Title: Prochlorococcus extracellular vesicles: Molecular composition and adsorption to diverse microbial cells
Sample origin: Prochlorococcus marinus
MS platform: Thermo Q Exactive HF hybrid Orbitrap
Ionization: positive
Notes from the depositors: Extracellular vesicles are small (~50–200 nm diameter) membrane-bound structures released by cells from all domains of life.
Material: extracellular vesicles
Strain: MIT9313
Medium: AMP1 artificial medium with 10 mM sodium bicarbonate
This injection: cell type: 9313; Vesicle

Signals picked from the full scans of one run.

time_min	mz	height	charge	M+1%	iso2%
2.15	419.188	6.4e4	-	-	-
2.15	294.952	5.3e4	-	-	-
2.15	283.117	4.5e4	-	-	-
2.15	441.152	4.5e4	-	-	-
2.15	105.066	4.0e4	-	-	-
2.17	251.185	3.0e5	-	-	-
2.17	185.115	1.9e5	-	-	-
2.17	623.250	1.3e5	1	39	-
2.17	233.078	1.2e5	-	-	-
2.17	345.152	8.4e4	-	-	-
2.17	442.265	8.2e4	-	-	-
2.17	403.194	7.9e4	-	-	-
2.17	209.154	4.5e4	-	-	-
2.17	97.065	4.1e4	-	-	-
2.18	273.167	3.9e5	-	-	-
2.18	365.301	3.2e5	1	22	-
2.18	318.191	1.2e5	-	-	-
2.18	284.170	9.8e4	-	-	-
2.18	324.166	7.1e4	-	-	-
2.18	197.128	4.9e4	-	-	-
2.18	197.117	4.9e4	-	-	-
2.18	259.255	4.4e4	-	-	-
2.18	267.157	4.4e4	-	-	-
2.18	96.922	4.4e4	-	-	-
2.18	249.148	4.2e4	-	-	-
2.20	384.223	9.0e4	-	-	-
2.20	368.228	7.7e4	-	-	-
2.20	329.121	5.9e4	-	-	-
2.20	123.081	5.3e4	-	-	-
2.20	380.228	4.6e4	-	-	-
2.20	84.058	4.1e4	-	-	-
2.21	240.144	1.4e5	-	-	-
2.21	329.157	6.9e4	-	-	-
2.21	279.019	3.9e4	-	-	-
2.23	142.119	1.6e5	-	-	-
2.23	245.100	6.0e4	-	-	-
2.23	182.173	5.7e4	-	-	-
2.23	248.128	5.0e4	-	-	-
2.23	357.099	4.8e4	-	-	-
2.23	222.149	4.7e4	-	-	-
2.23	150.091	4.3e4	-	-	-
2.25	198.185	1.8e5	-	-	-
2.25	304.285	6.1e4	-	-	-
2.25	310.926	4.9e4	-	-	-
2.25	237.170	4.9e4	-	-	-
2.25	181.134	4.4e4	-	-	-
2.25	290.884	4.1e4	-	-	-
2.26	99.092	3.1e5	-	-	-
2.26	216.196	1.3e5	-	-	-
2.26	516.302	9.3e4	-	-	-
2.26	385.343	6.8e4	-	-	-
2.26	207.186	4.2e4	-	-	-
2.28	124.041	5.9e4	-	-	-
2.29	156.138	1.6e5	-	-	-
2.29	201.073	6.4e4	-	-	-
2.31	226.180	4.8e5	1	18	-
2.31	274.165	3.3e5	-	-	-
2.31	244.191	2.9e5	-	-	-
2.31	472.276	1.8e5	-	-	-
2.31	402.234	1.5e5	-	-	-
2.31	215.125	1.5e5	-	-	-
2.31	266.173	1.2e5	-	-	-
2.31	193.144	5.4e4	-	-	-
2.31	259.115	4.1e4	-	-	-
2.33	417.154	1.7e5	-	-	-
2.33	205.079	7.5e4	-	-	-
2.33	520.333	5.3e4	-	-	-
2.33	680.480	4.2e4	-	-	-
2.34	476.307	2.7e5	1	25	-
2.34	434.181	2.0e5	-	-	-
2.34	478.208	1.8e5	1	27	-
2.34	309.254	1.1e5	-	-	-
2.34	439.137	7.1e4	-	-	-
2.36	358.207	1.8e5	-	-	-
2.36	441.332	1.5e5	-	-	-
2.36	218.175	7.9e4	-	-	-
2.36	191.031	7.1e4	-	-	-
2.36	363.163	5.7e4	-	-	-
2.36	481.262	4.7e4	-	-	-
2.37	428.249	2.2e5	-	-	-
2.37	172.133	1.5e5	-	-	-
2.37	415.254	6.2e4	-	-	-
2.37	232.119	4.3e4	-	-	-
2.39	266.223	5.6e5	1	16	-
2.39	437.236	2.8e5	-	-	-
2.39	314.181	2.8e5	-	-	-
2.39	409.183	2.7e5	-	-	-
2.39	265.189	2.2e5	-	-	-
2.39	160.902	1.9e5	-	-	-
2.39	140.068	1.7e5	-	-	-
2.39	453.210	1.4e5	-	-	-
2.39	319.136	1.3e5	-	-	-
2.39	274.910	1.2e5	-	-	-
2.39	250.892	9.3e4	-	-	-
2.39	281.162	9.0e4	-	-	-
2.39	208.170	7.4e4	-	-	-
2.39	381.110	6.9e4	-	-	-
2.39	811.543	5.4e4	-	-	-
2.39	351.952	5.4e4	-	-	-
2.39	154.061	5.3e4	-	-	-
2.39	142.061	5.3e4	-	-	-
2.39	199.108	5.0e4	-	-	-
2.39	421.173	4.5e4	-	-	-
2.39	266.007	4.5e4	-	-	-
2.39	107.061	4.3e4	-	-	-
2.39	196.108	4.2e4	-	-	-
2.39	154.072	4.0e4	-	-	-
2.41	393.209	5.4e5	1	19	-
2.41	286.165	4.0e5	1	16	-
2.41	371.228	2.2e5	-	-	-
2.41	261.121	1.6e5	-	-	-
2.41	272.185	1.2e5	-	-	-
2.41	535.235	9.8e4	-	-	-
2.41	220.119	5.1e4	-	-	-
2.41	180.138	4.4e4	-	-	-
2.41	198.124	4.0e4	-	-	-
2.42	295.238	1.4e5	-	-	-
2.42	813.558	7.5e4	-	-	-
2.42	293.222	7.0e4	-	-	-
2.42	783.512	6.8e4	-	-	-
2.42	324.077	5.2e4	-	-	-
2.42	406.203	4.4e4	-	-	-
2.42	316.321	4.3e4	-	-	-
2.44	365.157	4.9e5	1	19	-
2.44	384.223	2.2e5	-	-	-
2.44	231.116	6.0e4	-	-	-
2.44	389.178	5.4e4	-	-	-
2.44	184.170	4.9e4	-	-	-
2.44	404.032	4.7e4	-	-	-
2.44	189.113	4.5e4	-	-	-
2.44	808.523	4.5e4	-	-	-
2.45	229.191	3.4e5	1	14	-
2.45	212.164	1.7e5	-	-	-
2.45	245.186	1.7e5	-	-	-
2.45	235.118	1.6e5	-	-	-
2.45	91.051	5.0e4	-	-	-
2.45	201.110	4.8e4	-	-	-
2.45	185.115	4.7e4	-	-	-
2.45	106.065	4.5e4	-	-	-
2.47	270.155	1.8e5	-	-	-
2.47	275.110	1.4e5	-	-	-
2.47	181.122	1.1e5	-	-	-
2.47	253.128	9.0e4	-	-	-
2.47	210.197	7.9e4	-	-	-
2.47	183.143	6.1e4	-	-	-
2.47	230.175	5.8e4	-	-	-
2.47	108.056	4.6e4	-	-	-
2.48	281.222	2.8e5	-	-	-
2.48	536.438	2.5e5	1	42	-
2.48	253.140	4.6e4	-	-	-
2.48	383.218	4.3e4	-	-	-
2.50	569.431	1.9e5	1	25	-
2.50	552.433	1.6e5	1	51	-
2.50	134.064	1.4e5	-	-	-
2.50	288.180	8.1e4	-	-	-
2.50	186.113	5.8e4	-	-	-
2.50	365.207	4.4e4	-	-	-
2.52	355.934	4.0e5	-	-	-
2.52	230.140	3.0e5	-	-	-
2.52	252.207	1.2e5	-	-	-
2.52	284.214	1.1e5	-	-	-
2.52	116.071	1.0e5	-	-	-
2.52	414.989	8.9e4	-	-	-
2.52	112.062	6.0e4	-	-	-
2.52	303.142	5.8e4	-	-	-
2.52	460.218	5.2e4	-	-	-
2.53	340.196	1.5e5	-	-	-
2.53	147.984	6.4e4	-	-	-
2.53	345.152	5.3e4	-	-	-
2.53	229.141	4.8e4	-	-	-
2.53	131.082	4.3e4	-	-	-
2.55	174.149	4.1e5	-	-	-
2.55	103.956	5.6e4	-	-	-
2.55	562.890	4.9e4	-	-	-
2.55	86.097	4.5e4	-	-	-
2.55	95.086	4.5e4	-	-	-
2.56	191.092	2.6e5	-	-	-
2.56	231.084	1.9e5	-	-	-
2.56	215.175	1.1e5	-	-	-
2.56	226.128	9.9e4	-	-	-
2.56	238.119	5.8e4	-	-	-
2.56	284.715	5.5e4	-	-	-
2.58	568.428	4.1e5	-	-	-
2.58	233.915	2.1e5	-	-	-
2.58	235.913	1.8e5	-	-	-
2.58	267.207	1.7e5	-	-	-
2.58	494.043	1.6e5	-	-	-
2.58	534.312	7.1e4	-	-	-
2.58	259.115	6.9e4	-	-	-
2.58	238.191	6.5e4	-	-	-
2.60	242.079	2.3e5	-	-	-
2.60	239.079	1.7e5	-	-	-
2.60	496.041	6.9e4	-	-	-
2.60	324.077	4.2e4	-	-	-
2.61	177.112	3.4e5	-	-	-
2.61	467.160	1.6e5	-	-	-
2.61	490.286	1.6e5	-	-	-
2.61	226.084	1.1e5	-	-	-
2.61	484.186	9.6e4	-	-	-
2.63	133.086	5.1e5	-	-	-
2.63	301.126	3.0e5	-	-	-
2.63	296.170	2.3e5	-	-	-
2.63	89.060	1.9e5	-	-	-
2.63	174.113	1.4e5	-	-	-
2.63	213.066	1.3e5	-	-	-
2.63	175.108	9.6e4	-	-	-
2.63	251.174	9.3e4	-	-	-
2.63	201.160	8.6e4	-	-	-
2.63	176.128	8.1e4	-	-	-
2.63	306.181	8.0e4	-	-	-
2.63	158.118	7.9e4	-	-	-
2.63	204.124	7.7e4	-	-	-
2.63	240.171	7.5e4	-	-	-
2.63	107.071	5.0e4	-	-	-
2.64	402.212	5.6e5	-	-	-
2.64	446.260	5.3e5	-	-	-
2.64	188.128	3.9e5	-	-	-
2.64	358.207	3.9e5	-	-	-
2.64	102.092	3.0e5	-	-	-
2.64	272.295	2.8e5	1	17	-
2.64	402.233	2.6e5	-	-	-
2.64	371.363	2.4e5	-	-	-
2.64	261.121	2.4e5	-	-	-
2.64	208.154	2.4e5	-	-	-
2.64	279.207	1.8e5	-	-	-
2.64	300.192	1.2e5	-	-	-
2.64	133.076	1.1e5	-	-	-
2.64	155.118	1.1e5	-	-	-
2.64	180.102	1.1e5	-	-	-
2.64	279.144	1.1e5	-	-	-
2.64	209.126	9.9e4	-	-	-
2.64	227.175	8.5e4	-	-	-
2.64	200.237	7.8e4	-	-	-
2.64	138.092	7.2e4	-	-	-
2.64	184.133	6.5e4	-	-	-
2.64	232.154	6.5e4	-	-	-
2.64	152.107	6.2e4	-	-	-
2.64	224.176	6.2e4	-	-	-
2.64	721.485	6.1e4	-	-	-
2.64	725.514	6.0e4	-	-	-
2.64	165.139	5.8e4	-	-	-
2.64	165.102	4.8e4	-	-	-
2.64	168.102	4.3e4	-	-	-
2.66	210.160	3.4e5	-	-	-
2.66	187.144	3.4e5	-	-	-
2.66	314.181	3.4e5	-	-	-
2.66	119.082	2.7e5	-	-	-
2.66	211.144	2.7e5	-	-	-
2.66	170.117	1.9e5	-	-	-
2.66	152.071	1.6e5	-	-	-
2.66	196.144	1.3e5	-	-	-
2.66	166.086	1.2e5	-	-	-
2.66	318.191	1.2e5	-	-	-
2.66	138.055	9.7e4	-	-	-
2.66	159.113	7.2e4	-	-	-
2.66	172.097	7.1e4	-	-	-
2.66	182.190	6.9e4	-	-	-
2.66	198.112	6.9e4	-	-	-
2.66	178.098	5.8e4	-	-	-
2.66	227.139	5.3e4	-	-	-
2.66	216.124	5.1e4	-	-	-
2.66	215.089	5.1e4	-	-	-
2.66	232.119	4.7e4	-	-	-
2.66	123.117	4.5e4	-	-	-
2.66	154.072	4.0e4	-	-	-
2.67	168.113	4.9e5	-	-	-
2.67	407.375	1.2e5	-	-	-
2.67	189.052	1.0e5	-	-	-
2.67	390.348	9.2e4	-	-	-
2.67	319.136	8.6e4	-	-	-
2.67	276.144	7.4e4	-	-	-
2.67	183.113	6.4e4	-	-	-
2.67	207.186	5.9e4	-	-	-
2.69	186.222	1.4e5	-	-	-
2.69	124.041	1.3e5	-	-	-
2.69	165.071	1.2e5	-	-	-
2.69	565.325	9.5e4	-	-	-
2.69	122.007	6.1e4	-	-	-
2.69	163.033	5.9e4	-	-	-
2.69	198.124	5.8e4	-	-	-
2.69	194.128	5.4e4	-	-	-
2.69	124.044	5.4e4	-	-	-
2.69	179.054	4.9e4	-	-	-
2.69	134.118	4.8e4	-	-	-
2.69	239.223	4.8e4	-	-	-
2.71	275.091	1.3e5	-	-	-
2.71	185.092	5.4e4	-	-	-
2.71	128.090	5.2e4	-	-	-
2.71	166.083	5.1e4	-	-	-
2.71	140.057	4.7e4	-	-	-
2.72	86.061	2.0e5	-	-	-
2.72	125.038	1.7e5	-	-	-
2.72	151.035	1.0e5	-	-	-
2.72	251.223	8.5e4	-	-	-
2.72	173.128	7.5e4	-	-	-
2.72	156.102	7.5e4	-	-	-
2.72	192.062	6.6e4	-	-	-
2.72	208.181	6.4e4	-	-	-
2.72	125.090	4.7e4	-	-	-
2.74	141.051	1.4e5	-	-	-
2.74	107.050	5.6e4	-	-	-
2.74	111.075	5.3e4	-	-	-
2.74	97.992	4.8e4	-	-	-
2.74	153.113	4.6e4	-	-	-
2.74	131.082	4.5e4	-	-	-
2.74	164.930	4.4e4	-	-	-
2.74	220.925	4.2e4	-	-	-
2.74	120.102	3.9e4	-	-	-
2.75	84.058	5.9e4	-	-	-
2.75	156.991	4.7e4	-	-	-
2.75	172.109	4.6e4	-	-	-
2.75	120.091	4.3e4	-	-	-
2.77	270.155	1.3e5	-	-	-
2.77	253.128	1.3e5	-	-	-
2.77	275.110	9.9e4	-	-	-
2.77	226.211	9.0e4	-	-	-
2.77	473.147	5.4e4	-	-	-
2.77	137.107	4.8e4	-	-	-
2.77	450.149	4.3e4	-	-	-
2.78	142.948	4.2e4	-	-	-
2.80	588.457	6.3e4	-	-	-
2.80	183.073	5.5e4	-	-	-
2.80	354.036	5.2e4	-	-	-
2.82	274.057	6.2e4	-	-	-
2.82	259.255	5.7e4	-	-	-
2.82	105.066	4.8e4	-	-	-
2.82	192.088	4.7e4	-	-	-
2.82	256.059	4.6e4	-	-	-
2.82	123.075	4.4e4	-	-	-
2.82	225.030	4.4e4	-	-	-
2.82	197.103	4.4e4	-	-	-
2.82	192.124	3.9e4	-	-	-
2.83	127.062	3.2e5	-	-	-
2.83	140.681	7.4e4	-	-	-
2.83	141.547	6.9e4	-	-	-
2.83	247.167	6.4e4	-	-	-
2.83	332.186	4.4e4	-	-	-
2.83	140.038	4.0e4	-	-	-
2.83	183.124	4.0e4	-	-	-
2.85	449.147	4.0e5	-	-	-
2.85	143.120	1.5e5	-	-	-
2.85	183.143	6.2e4	-	-	-
2.85	190.957	5.2e4	-	-	-
2.85	264.159	4.5e4	-	-	-
2.86	190.144	1.9e5	-	-	-
2.86	152.093	4.4e4	-	-	-
2.90	166.108	4.5e4	-	-	-
2.93	94.546	6.3e4	-	-	-
2.93	102.034	4.8e4	-	-	-
2.94	91.051	5.7e4	-	-	-
2.96	537.166	4.4e4	-	-	-
2.99	106.033	5.8e4	-	-	-
2.99	812.553	4.0e4	-	-	-
3.02	101.116	4.3e4	-	-	-
3.12	121.076	3.9e4	-	-	-
3.14	404.032	5.6e4	-	-	-
3.17	282.030	3.9e4	-	-	-
3.18	124.043	6.3e4	-	-	-
3.20	454.103	4.4e4	-	-	-
3.26	97.040	7.8e4	-	-	-
3.33	208.154	3.6e5	1	10	-
3.34	154.061	4.2e4	-	-	-
3.36	265.264	3.9e4	-	-	-
3.39	724.506	4.1e4	-	-	-
3.42	218.175	6.1e4	-	-	-
3.44	530.143	4.9e4	-	-	-
3.44	120.081	4.0e4	-	-	-
3.46	138.092	4.3e4	-	-	-
3.46	183.124	4.1e4	-	-	-
3.46	450.150	4.0e4	-	-	-
3.49	220.119	4.6e4	-	-	-
3.51	194.104	5.2e4	-	-	-
3.51	107.061	4.8e4	-	-	-
3.51	218.103	4.0e4	-	-	-
3.52	148.097	3.6e5	-	-	-
3.52	232.119	4.0e4	-	-	-
3.54	340.882	4.2e4	-	-	-
3.55	182.190	4.3e4	-	-	-
3.57	143.154	1.4e5	-	-	-
3.57	194.129	4.7e4	-	-	-
3.57	365.207	4.3e4	-	-	-
3.62	340.020	7.2e4	-	-	-
3.62	314.181	6.6e4	-	-	-
3.64	555.318	5.7e4	-	-	-
3.68	432.280	4.2e4	-	-	-
3.71	473.148	4.3e4	-	-	-
3.71	204.124	4.0e4	-	-	-
3.71	392.292	4.0e4	-	-	-
3.71	413.076	3.9e4	-	-	-
3.73	184.920	6.7e4	-	-	-
3.73	173.128	4.4e4	-	-	-
3.73	198.124	4.0e4	-	-	-
3.73	179.054	3.9e4	-	-	-
3.75	313.996	4.9e5	-	-	-
3.75	272.970	3.1e5	-	-	-
3.75	285.029	7.8e4	-	-	-
3.75	310.926	5.4e4	-	-	-
3.75	150.091	5.0e4	-	-	-
3.75	185.115	4.6e4	-	-	-
3.76	377.004	8.5e4	-	-	-
